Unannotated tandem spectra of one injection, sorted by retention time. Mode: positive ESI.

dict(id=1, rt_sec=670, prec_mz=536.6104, masses=[536.6148,282.2791,284.3016,534.5952,281.3005,492.5519,193.0951,271.3211,254.2823,299.3053,104.0081,300.3091,328.0987,184.8836,242.1847,534.5543,97.0981,162.0475,221.9250,254.2509,383.2998,482.5383,496.5149,499.2694,224.2439,400.2253,269.3006,283.3037], heights=[1000,949,225,196,182,150,146,142,130,128,123,117,117,111,111,111,109,109,109,107,107,107,107,107,99,97,95,95])

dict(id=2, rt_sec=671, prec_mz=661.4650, masses=[661.4611,477.3121,207.0786,137.0589,549.4533,300.2276,189.1619,251.0861,601.4535,489.3256,603.4429,478.3169,125.0798,377.2322,438.2501,208.0667,133.0806,154.0580,246.2192,294.2299,317.9515,565.3857,659.5037,420.3103,207.1358,208.9019,313.8214,397.3461], heights=[1000,109,79,75,75,74,73,73,72,70,69,67,64,64,64,63,61,61,61,61,61,61,61,60,59,59,59,59])

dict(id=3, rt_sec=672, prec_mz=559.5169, masses=[559.5211,556.5723,256.1173,107.9677,498.3578,164.0319,319.9467,103.9511,171.0118,221.0753,293.2592,97.0998,462.8942,253.1673,211.0941,220.9601,357.0733,343.2292,346.7108,541.5274,117.0924,175.0622,557.4173,104.0098,312.3000,135.1179,158.1185,284.2607], heights=[1000,192,180,149,134,131,131,127,123,122,122,120,118,112,110,110,110,109,107,107,105,105,105,101,101,99,98,96])

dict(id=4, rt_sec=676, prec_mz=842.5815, masses=[842.5699,346.1655,124.0867,839.6035,364.1678,347.1631,780.5375,783.5607,125.0023,781.5538,782.5526,244.1001,118.0785,312.1235,184.0762,146.9813,161.1124,165.1110,185.1620,269.1020,483.1666,407.2909,216.1265,124.1082,300.1628,351.1004,308.1554,125.0869], heights=[1000,383,367,352,303,228,226,201,186,186,184,175,161,161,157,150,148,142,142,139,137,135,133,130,130,130,128,124])

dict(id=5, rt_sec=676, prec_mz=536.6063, masses=[536.6086,282.2804,492.5392,283.2790,534.5640,282.3225,283.3159,299.3063,533.3533,89.0565,281.9467,253.9085,121.0687,488.8724,261.0469,364.3909,402.0963,186.9189,513.4621,90.9765,249.9613,284.2912,447.4204,270.3199,248.1199,300.3143,439.2587,534.2811], heights=[1000,592,233,225,212,200,186,173,151,149,141,127,118,116,112,112,112,110,110,108,108,108,108,104,102,102,102,102])

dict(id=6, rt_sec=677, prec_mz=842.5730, masses=[842.5752,346.1639,347.1715,780.5551,365.1768,308.1475,782.5539,364.1725,318.1720,257.0054,840.6089,184.0756,839.6135,235.0965,295.1820,185.0640,302.1282,319.2605,784.5815,117.0966,334.1600,124.0857,264.1320,761.6263,269.1020,231.1509,337.0952,105.0666], heights=[1000,203,164,119,112,103,103,92,91,78,78,75,72,69,64,63,62,62,62,60,60,59,59,57,56,54,52,51])

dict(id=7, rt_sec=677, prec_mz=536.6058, masses=[536.6083,282.2774,310.3130,284.3221,534.5495,121.0982,492.5417,499.5163,189.0961,287.1366,135.0046,309.2739,399.1786,163.0683,354.3698,493.5542,281.2969,283.2812,254.2626,239.1032,182.1094,175.0989,293.2454,334.3199,164.0292,184.8910,299.3600,143.1240], heights=[1000,407,209,191,162,150,140,140,133,129,123,123,123,119,119,115,113,113,111,109,107,103,101,101,97,97,94,92])

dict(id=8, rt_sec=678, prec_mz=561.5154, masses=[559.6182,449.3669,337.2241,561.5139,559.4720,450.3702,284.3454,451.3631,469.2120,125.0474,310.9876,282.3324,559.6716,323.3720,291.2472,235.2166,442.1231,382.1408,499.4717,325.2732,338.2271,547.8594,502.4753,167.0745,233.0629,244.0269,267.1884,150.0148], heights=[1000,490,466,437,246,215,193,164,149,144,142,135,135,133,131,124,124,120,120,117,117,115,113,111,109,109,109,104])

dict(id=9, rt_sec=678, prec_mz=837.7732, masses=[364.2424,346.2291,318.2283,347.2308,295.1797,834.6930,365.2492,833.6883,300.2165,403.2957,476.3892,348.2379,780.6849,329.2249,259.1433,346.2818,782.7006,254.2022,319.2327,328.2163,774.6429,364.2966,495.4058,159.0943,277.1541,835.7006,247.1674,297.1737], heights=[1000,645,303,275,253,240,233,200,168,148,144,127,120,118,117,116,115,108,108,100,98,95,92,86,82,81,80,80])

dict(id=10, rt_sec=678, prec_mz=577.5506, masses=[577.5487,161.1243,575.5383,515.5089,295.2432,137.1495,163.1825,162.0796,251.2426,575.4745,132.1255,111.1046,337.0924,339.4032,563.7003,574.5421,251.2125,296.2512,497.3812,575.3190,575.5813,127.1661,208.9349,307.1710,379.3246,136.0041,182.0682,253.2269], heights=[1000,225,198,187,177,115,115,110,101,101,99,96,96,96,96,94,92,92,88,88,86,85,85,85,85,83,83,81])

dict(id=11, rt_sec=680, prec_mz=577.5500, masses=[577.5499,575.5360,324.3538,575.4681,90.0739,405.3764,510.6640,327.2952,233.2361,124.0646,349.2455,295.2387,175.0712,284.3459,574.7142,179.1003,181.1896,253.2303,355.2976,574.4711,159.1421,535.5461,225.1165,290.2339,435.3402,466.4047,269.2235,291.1491], heights=[1000,223,136,133,123,121,112,109,107,102,102,101,99,99,95,90,90,90,90,89,87,83,82,82,82,82,78,78])

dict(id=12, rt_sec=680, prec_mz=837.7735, masses=[364.2426,346.2292,365.2454,328.2151,295.1711,318.2282,476.3900,300.2163,834.6984,347.2350,833.6968,606.5607,477.4007,835.7072,346.2798,310.2106,284.3237,343.1201,348.2406,249.1599,296.1773,319.2341,291.2211,748.6394,272.2198,651.6523,782.7148,321.2202], heights=[1000,846,269,206,186,169,164,147,146,140,104,79,78,73,71,69,67,65,64,62,58,57,56,55,53,51,51,49])

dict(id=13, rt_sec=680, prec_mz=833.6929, masses=[364.2456,346.2280,833.6939,295.1725,830.7358,296.1716,829.7651,831.7318,662.5853,774.6395,277.1550,773.6531,476.3863,259.1392,406.2544,661.5806,830.8064,424.2986,318.2372,352.2389,403.2995,109.0967,205.1591,364.3000,718.5960,342.3877,282.2057,310.2592], heights=[1000,910,755,657,315,259,252,221,209,186,183,172,162,151,151,150,150,143,134,134,134,129,127,125,125,122,118,118])

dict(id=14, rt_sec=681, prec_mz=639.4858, masses=[225.0771,637.4442,211.0605,207.0649,193.0604,197.0824,227.0782,179.0702,123.0809,209.0811,161.0607,165.0573,637.9542,198.0828,282.3248,253.0864,264.2695,309.1310,198.1052,284.9059,379.4651,637.5927,244.0853,281.0936,383.3473,191.1310,206.8747,254.1246], heights=[1000,243,211,209,204,198,152,146,142,140,126,125,119,117,117,115,115,113,111,111,111,111,109,107,105,101,101,101])

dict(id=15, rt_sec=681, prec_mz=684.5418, masses=[225.0757,226.0816,629.4622,207.0692,177.1073,301.2874,77.0534,225.0428,359.0260,197.0883,236.1659,364.9765,449.3663,264.1238,339.0562,641.5189,135.0446,482.7659,200.0939,358.9820,179.0757,161.1457,243.0877,252.2710,269.1388,353.2613,365.1968,120.0062], heights=[1000,286,190,188,180,167,164,161,161,159,159,156,156,153,153,148,143,143,140,140,138,135,135,135,135,135,135,132])

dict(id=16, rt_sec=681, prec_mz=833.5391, masses=[346.1659,295.1193,364.1753,833.5460,830.5764,300.1578,347.1686,476.2996,365.1789,661.4754,318.1758,831.5785,831.6372,346.2179,216.9247,662.4687,272.1671,302.1748,477.3092,662.5327,277.1416,279.8885,296.1186,773.5099,403.2262,652.6181,112.0778,551.4933], heights=[1000,595,595,312,278,212,191,184,142,137,135,115,110,109,108,104,103,102,101,96,95,95,95,89,87,87,84,81])

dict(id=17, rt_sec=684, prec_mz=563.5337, masses=[563.5312,282.3287,97.1183,561.6234,451.3868,176.0999,311.3657,520.6764,310.3697,312.1120,561.4236,290.1842,283.3361,461.4521,339.2400,309.3735,422.3614,247.1717,210.0610,398.1355,423.4326,302.0719,357.0737,254.9234,405.3037,560.6295,561.5255,152.1194], heights=[1000,217,180,152,150,136,126,126,123,106,106,102,99,99,96,92,88,87,85,84,84,79,78,77,77,77,77,72])

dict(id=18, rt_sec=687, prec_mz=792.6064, masses=[184.0717,790.5391,216.9247,649.5165,658.5016,185.0768,152.0807,260.1657,789.6238,733.5417,127.1201,184.1730,151.0748,146.0715,175.1491,155.1146,185.9957,259.0942,436.3465,748.4954,124.9954,287.0932,339.2891,437.3644,152.1052,627.5287,645.4141,725.4647], heights=[1000,407,248,213,196,187,184,182,177,170,161,161,158,147,147,142,142,142,142,140,137,135,135,135,130,128,128,125])

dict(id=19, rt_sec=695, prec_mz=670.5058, masses=[670.5039,558.3759,177.0950,630.3785,667.5496,559.3838,309.2152,277.1316,629.3813,667.5934,133.0632,307.1875,343.2203,334.1188,284.2625,205.1393,312.3005,668.5969,467.2140,152.0914,171.1221,558.4795,271.2399,389.3337,429.2485,448.2553,400.3102,560.3823], heights=[1000,232,59,54,54,51,48,47,45,42,41,39,39,38,37,36,36,36,36,35,34,34,33,32,32,32,32,31])

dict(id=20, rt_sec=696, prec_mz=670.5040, masses=[670.5033,558.3804,559.3821,177.0884,446.2601,667.6034,560.3937,337.2367,202.1277,334.1262,311.2978,205.1420,221.1328,239.0953,291.2016,124.0888,494.5473,250.1540,277.1225,283.2652,559.4821,295.1372,170.8335,211.0953,481.3655,507.2802,217.1924,561.4022], heights=[1000,155,85,81,79,44,36,36,33,30,30,29,28,27,27,27,27,26,26,26,26,25,24,24,24,24,24,24])

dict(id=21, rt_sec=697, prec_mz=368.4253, masses=[368.4276,324.3244,303.7599,230.1502,272.1576,353.2543,325.3347,174.0521,147.1169,366.2046,213.1190,282.0513,255.2193,286.0751,261.1314,197.1609], heights=[1000,437,149,146,119,112,108,98,94,94,92,92,89,89,73,71])

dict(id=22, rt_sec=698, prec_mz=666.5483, masses=[276.1223,204.1369,558.3707,277.1237,294.1326,663.4763,248.1288,250.1415,205.1443,121.0634,446.2484,278.1255,177.1255,135.0878,116.0729,559.3849,203.0790,92.9570,230.1184,240.0973,161.0944,175.1201,663.4383,174.1533,232.1435,664.4697,142.1247,265.2675], heights=[1000,950,578,290,250,219,181,169,166,162,148,138,128,110,106,103,98,96,96,95,93,92,92,90,90,90,89,89])

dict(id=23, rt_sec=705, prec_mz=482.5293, masses=[482.5288,254.2871,480.5130,464.5180,255.2841,258.2852,268.2906,269.3108,473.6833,226.2565,231.1243,194.0601,465.5278,256.2702,230.2526,257.2610,422.4737,212.2392,347.9524,241.1492,284.2943,130.1413,297.3280,303.8659,133.0854,229.2273,282.3220,464.6543], heights=[1000,335,253,152,141,120,100,76,74,71,71,65,64,60,57,57,57,56,56,54,54,49,48,48,47,47,46,46])

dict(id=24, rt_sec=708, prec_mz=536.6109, masses=[536.6039,282.2745,284.2907,492.5474,281.2960,282.3131,162.9995,273.0907,318.7665,451.7513,285.3065,336.3651,534.5477,167.0212,428.3349,350.3914,284.3225,492.3573,81.0719,345.1940,399.1064,328.0033,520.5695,190.0757,334.1812,483.5358,299.3036,533.6193], heights=[1000,266,226,149,147,142,123,119,119,119,112,108,107,105,101,99,96,96,91,91,91,89,89,87,87,87,85,85])

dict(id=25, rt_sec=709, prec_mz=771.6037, masses=[627.5316,307.0805,184.0733,263.0923,164.0045,381.1544,327.1060,771.5964,283.0847,265.0728,279.0855,437.2263,219.0650,335.1489,563.5365,170.9422,265.1086,223.0935,121.1061,160.0321,266.8443,628.5395,130.0940,353.2946,142.9416,183.1310,286.1080,309.2229], heights=[1000,854,732,659,654,600,595,585,556,551,517,512,478,458,419,385,356,351,346,337,337,337,307,307,302,298,298,298])

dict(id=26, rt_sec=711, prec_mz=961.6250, masses=[961.6276,781.5549,959.6695,958.6544,318.2659,350.1271,367.1454,957.7251,146.9797,661.5525,948.2686,359.1978,738.5604,816.9297,758.5856,790.5558,815.1750,789.5444,716.4600,658.7383,956.6426,126.0653,280.9944,473.9069,759.6097,774.0982,881.7094,288.9372], heights=[1000,386,349,260,165,159,159,159,149,130,127,124,124,122,119,119,119,116,114,111,111,108,108,108,105,97,97,95])

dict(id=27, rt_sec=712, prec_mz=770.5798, masses=[381.1547,307.0854,437.2214,279.0863,627.5400,335.1508,308.0848,325.0921,275.1269,263.0939,164.0078,663.4055,247.0574,285.0941,283.0820,326.1034,341.1526,476.2719,245.0835,133.0837,183.1018,219.0647,184.0727,281.1206,184.1065,267.0854,577.5278,263.1252], heights=[1000,938,596,500,500,491,457,379,370,363,335,304,292,283,280,280,280,261,255,248,248,245,236,236,233,233,233,227])

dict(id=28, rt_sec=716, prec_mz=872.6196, masses=[872.6178,870.6062,324.1092,323.1134,101.0669,646.4486,305.1086,391.2118,532.1632,622.4211,363.1627,367.1612,453.1937,332.1461,427.2870,146.9736,559.8542,711.5245,434.2181,124.0856,261.1071,509.8856,813.5895,279.1191,793.5866,511.2807,569.3481,397.1990], heights=[1000,920,256,253,241,212,200,194,188,188,185,182,179,177,177,174,174,171,168,165,165,162,162,159,159,156,156,153])

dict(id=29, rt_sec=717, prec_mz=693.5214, masses=[693.5250,691.4535,689.5433,551.5040,549.0139,649.4340,690.9063,691.5089,411.2708,689.6660,149.1384,317.8838,576.5090,292.7076,369.0529,422.4194,410.3683,690.6085,511.2556,552.5615,676.9017,691.6766,230.1153,237.0695,233.0345,389.3112,690.7687,691.3348], heights=[1000,241,203,174,163,163,163,163,160,160,155,150,147,144,144,142,139,139,136,136,136,136,131,128,126,123,123,123])

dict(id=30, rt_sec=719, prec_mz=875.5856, masses=[875.5864,872.6232,873.6252,323.1134,815.5655,871.6116,872.6967,808.5741,816.5547,472.8104,219.0677,671.1808,441.2360,325.1325,226.9498,751.5155,813.6169,95.0038,333.1009,143.0864,749.5042,359.2261,379.1816,710.6526,417.2239,570.3326,870.6136,305.0998], heights=[1000,619,576,388,157,140,125,104,88,81,80,79,76,75,74,74,73,72,71,69,69,67,67,66,64,64,64,62])

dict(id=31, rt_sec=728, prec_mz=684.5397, masses=[239.0546,149.0609,221.0463,257.0639,240.0557,577.3909,296.1235,267.1190,682.6063,351.1831,193.0505,133.0881,426.2496,586.4297,425.2548,292.1823,310.9487,147.0476,429.3958,167.0723,313.1302,101.0724,125.0247,319.2763,295.1265,241.1097,150.0631,159.1356], heights=[1000,317,288,229,197,185,157,140,114,100,98,96,96,96,94,92,92,91,91,89,89,86,86,85,83,81,79,79])

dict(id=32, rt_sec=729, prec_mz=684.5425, masses=[239.0581,149.0619,257.0703,221.0465,240.0594,241.0685,295.1174,577.3824,426.2556,167.0667,425.2514,269.1496,196.8238,207.1004,95.9269,115.0460,129.0537,147.0425,253.1030,264.2799,577.9332,177.0536,296.1231,314.1330,163.1358,193.0487,259.0803,342.0546], heights=[1000,415,386,342,279,254,245,196,187,185,141,132,130,123,121,121,121,121,121,121,120,118,116,116,114,112,112,112])

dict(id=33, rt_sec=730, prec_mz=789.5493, masses=[789.5472,184.0757,787.5887,605.5396,785.5780,674.4654,678.4824,279.0904,619.4287,124.0887,567.0256,185.0773,216.9246,489.3500,786.5932,787.6627,494.4102,255.1685,433.0083,545.2701,627.5292,721.4797,93.0860,166.0145,522.3078,683.0230,748.5138,133.0493], heights=[1000,589,114,93,90,86,79,77,75,73,73,70,67,60,60,60,59,59,59,59,59,59,58,57,57,57,57,56])

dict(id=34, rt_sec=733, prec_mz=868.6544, masses=[323.1107,362.1599,436.2362,379.1734,290.1797,334.1566,324.1143,360.1366,380.1693,101.0691,365.1160,379.2099,363.1685,146.9810,868.6420,261.1009,496.2964,249.1145,439.1952,133.0875,397.1796,435.2380,437.2386,781.5711,362.2228,438.2875,810.5893,381.1922], heights=[1000,983,422,354,296,285,282,280,277,238,203,200,189,186,178,175,175,170,164,162,159,159,159,156,153,151,151,148])

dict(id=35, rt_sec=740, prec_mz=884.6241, masses=[884.6208,259.0377,881.6490,233.1178,449.2399,781.8083,243.2164,824.6332,375.1597,144.9858,405.1565,471.2349,118.0899,186.1212,279.0859,663.4232,123.1162,410.2177,390.1925,825.6034,297.1131,298.1041,335.1510,587.5570,595.4810,448.1830,540.3648,881.8425], heights=[1000,115,113,110,110,108,107,104,99,97,94,94,93,93,93,91,88,86,85,83,80,80,80,80,80,78,78,78])

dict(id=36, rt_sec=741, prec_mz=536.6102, masses=[536.6092,282.3176,256.2649,254.2838,284.2928,148.0053,281.3536,282.2822,286.3194,283.2821,240.2740,283.3143,492.5501,99.1145,264.2714,450.5090,219.1564,245.7994,268.3045,523.8212,160.0397,415.2699,467.9224,134.0198,190.0250,299.3067,315.0637,421.2053], heights=[1000,284,222,214,200,198,157,145,141,137,127,127,127,125,125,118,116,114,114,114,106,106,106,100,100,100,100,100])

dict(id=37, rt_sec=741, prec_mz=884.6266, masses=[884.6213,374.1583,297.1029,837.4481,449.9322,279.2376,144.0875,244.1448,882.6816,881.6755,115.0863,579.9459,583.3978,574.1965,288.9505,745.4911,210.0340,509.9572,637.4436,217.1252,393.1820,281.0943,881.6356,715.5820,749.5038,882.6639,591.5452,305.9850], heights=[1000,213,154,154,144,130,119,119,117,115,111,109,107,106,104,104,100,100,100,96,96,93,93,91,91,91,89,87])

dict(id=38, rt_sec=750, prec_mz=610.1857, masses=[355.0729,356.0721,285.0146,239.0965,415.0368,400.9861,299.0607,149.0446,221.0849,303.0197,357.0662,300.0638,176.0667,489.0605,281.0497,222.0826,301.0570,420.0039,308.9753,240.1017,199.0578,339.0419,287.0114,150.0511,607.5284,147.0681,375.0753,184.9787], heights=[1000,481,406,343,333,217,213,198,181,157,154,146,143,143,140,135,135,135,128,117,111,109,106,101,101,98,97,95])

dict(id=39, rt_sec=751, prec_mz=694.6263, masses=[691.5120,692.5178,694.6296,691.6093,580.3804,577.3820,579.3871,597.4915,222.1449,661.5716,245.2359,311.3419,253.0783,155.0424,468.2755,135.0147,311.2833,265.1459,579.4537,235.1103,309.2689,312.3219,369.1204,184.8949,356.9476,567.3096,523.3259,584.9969], heights=[1000,639,189,164,141,108,100,94,89,88,85,83,75,74,71,70,70,68,68,65,65,64,64,63,63,63,62,61])

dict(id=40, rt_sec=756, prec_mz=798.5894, masses=[798.5864,253.0703,560.4958,258.1521,297.0890,184.0712,440.2643,254.0801,297.1404,424.2582,480.4449,129.1051,353.1582,261.9733,276.0306,673.5582,325.1246,655.5410,296.1235,627.5383,258.0052,260.1637,285.8427,211.0603,264.1399,294.1053,589.5582,757.0181], heights=[1000,192,178,170,167,165,154,152,152,143,143,141,141,139,139,134,132,132,130,130,128,128,123,119,119,119,119,119])

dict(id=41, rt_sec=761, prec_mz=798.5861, masses=[798.5858,260.1613,253.0720,118.0872,310.1298,795.6093,348.1442,312.0393,297.0987,135.0475,293.1039,603.0661,302.1425,191.0261,192.8437,753.3619,357.2958,536.3739,782.5570,687.4602,184.0759,310.0876,350.1439,686.4581,286.9388,322.1664,349.1440,363.2308], heights=[1000,106,90,80,71,62,61,58,55,53,53,49,48,47,46,46,45,43,43,42,42,42,42,42,41,40,40,40])

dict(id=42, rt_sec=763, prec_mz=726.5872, masses=[253.0690,309.1350,181.0490,254.0756,209.0840,271.0807,327.1450,681.4791,252.8740,164.0070,181.0868,183.0529,91.0524,685.4257,179.0781,266.2697,207.0592,225.0860,231.1337,138.1085,311.1447,327.0482,163.0816,489.0443,383.2143,439.2656,625.5240,201.0705], heights=[1000,406,290,259,250,222,182,166,161,159,156,154,152,152,145,145,135,135,135,129,129,129,124,122,119,117,117,115])

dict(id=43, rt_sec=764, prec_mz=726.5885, masses=[253.0700,181.0496,685.4354,209.0845,327.1412,309.1769,309.1273,161.0620,163.0742,254.0735,296.0066,235.0271,164.0042,467.4311,253.2342,226.0812,255.0786,516.7826,617.4539,298.2750,328.1570,338.2907,382.0901,455.9713,463.4170,147.0439,681.4833,134.9842], heights=[1000,391,277,262,245,222,219,216,213,213,198,192,189,184,178,175,175,175,169,166,166,166,166,166,166,163,163,160])

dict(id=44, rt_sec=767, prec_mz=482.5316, masses=[482.5315,464.5152,254.2845,226.2510,230.2518,282.3214,258.3221,259.2799,256.2724,85.0986,162.1190,325.3728,114.1329,466.5356,212.2524,427.3070,176.0657,381.2997,426.1941,228.2304,231.2525,165.0122,285.0307,240.2640,295.3210,242.2754,286.3040,324.3589], heights=[1000,214,203,193,158,139,122,107,106,101,94,93,91,90,88,87,84,84,83,81,81,80,80,78,78,75,75,75])

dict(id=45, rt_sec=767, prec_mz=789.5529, masses=[184.0741,789.5537,787.6089,747.5132,258.1516,279.0876,304.1628,216.9231,124.0887,353.1610,286.1493,348.1462,297.1206,505.3565,404.2218,366.1517,164.0203,251.0902,599.5057,459.1669,89.0438,285.1112,649.5152,376.2202,491.3700,785.5698,362.3313,650.5112], heights=[1000,632,235,168,160,156,144,133,130,126,124,115,112,110,104,103,100,97,96,94,84,84,83,80,80,79,75,74])

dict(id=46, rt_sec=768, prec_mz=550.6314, masses=[550.6329,298.3496,464.5193,338.3407,508.5407,270.2859,147.0185,531.5269,254.2842,492.5548,355.2047,268.3019,195.9659,146.9149,192.0469,450.5110,280.3062,548.5682,492.5880,190.0231,279.9629,238.9735,270.3218,368.9193,479.2367,230.9689,310.3057,164.9027], heights=[1000,119,106,97,84,77,76,75,73,72,70,69,68,65,65,65,64,64,63,62,62,61,61,61,60,57,57,56])

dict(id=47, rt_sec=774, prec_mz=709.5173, masses=[607.3930,551.3268,663.4567,664.4550,495.2657,608.3917,552.3319,496.2714,609.3978,705.5204,706.5156,639.4852,497.2762,439.2007,510.4997,191.1311,263.2428,664.5437,707.5068,665.4592,337.2033,191.0789,323.1725,490.9068,612.1723,307.0670,359.2196,374.2365], heights=[1000,859,814,675,545,417,394,214,209,177,177,154,137,114,98,96,95,95,94,91,89,85,85,82,82,81,81,81])

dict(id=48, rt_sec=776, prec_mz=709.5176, masses=[607.3923,551.3322,663.4568,495.2670,608.3964,664.4592,552.3331,496.2692,553.3377,639.5065,552.4381,663.5292,645.5389,609.4009,705.5255,208.1138,480.1888,297.1067,665.4650,401.9744,551.4241,337.1974,482.2950,589.5522,544.7645,606.9116,287.1420,291.1848], heights=[1000,747,694,516,381,375,300,266,118,100,95,90,84,82,78,76,70,62,62,61,60,59,56,56,56,56,55,55])

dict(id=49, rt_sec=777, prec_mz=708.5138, masses=[551.3326,607.3911,663.4566,495.2672,664.4611,608.3982,552.3315,496.2698,705.5181,553.3391,440.2072,609.3836,609.4132,665.4603,704.5159,705.6242,706.5200,610.4107,607.3227,593.4025,552.2317,237.1936,708.5242,666.4893,592.3965,603.5272,332.1485,663.1833], heights=[1000,831,808,481,387,374,292,249,188,109,100,93,90,85,81,80,76,76,74,68,64,62,56,52,51,51,50,49])

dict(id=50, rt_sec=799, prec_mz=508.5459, masses=[508.5461,260.9314,193.8581,252.2862,256.2627,316.3416,257.3027,272.9935,273.9139,106.0760,163.1754,231.9169,235.9729,233.9162,326.3438,477.1643,329.9339,148.9884,285.3013,434.7294,282.9591,346.9041,460.1621,259.9433,290.8446,305.9975,90.9727,234.7408], heights=[1000,173,166,154,147,143,138,138,138,133,128,128,121,119,114,112,107,104,104,104,102,100,100,97,97,97,95,93])

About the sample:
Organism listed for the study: Homo sapiens
Mass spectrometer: maXis
Preparation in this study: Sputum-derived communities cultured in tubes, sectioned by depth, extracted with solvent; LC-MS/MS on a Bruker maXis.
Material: sputum culture section
Data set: 3D WinCF Tubes
Tags: cystic fibrosis
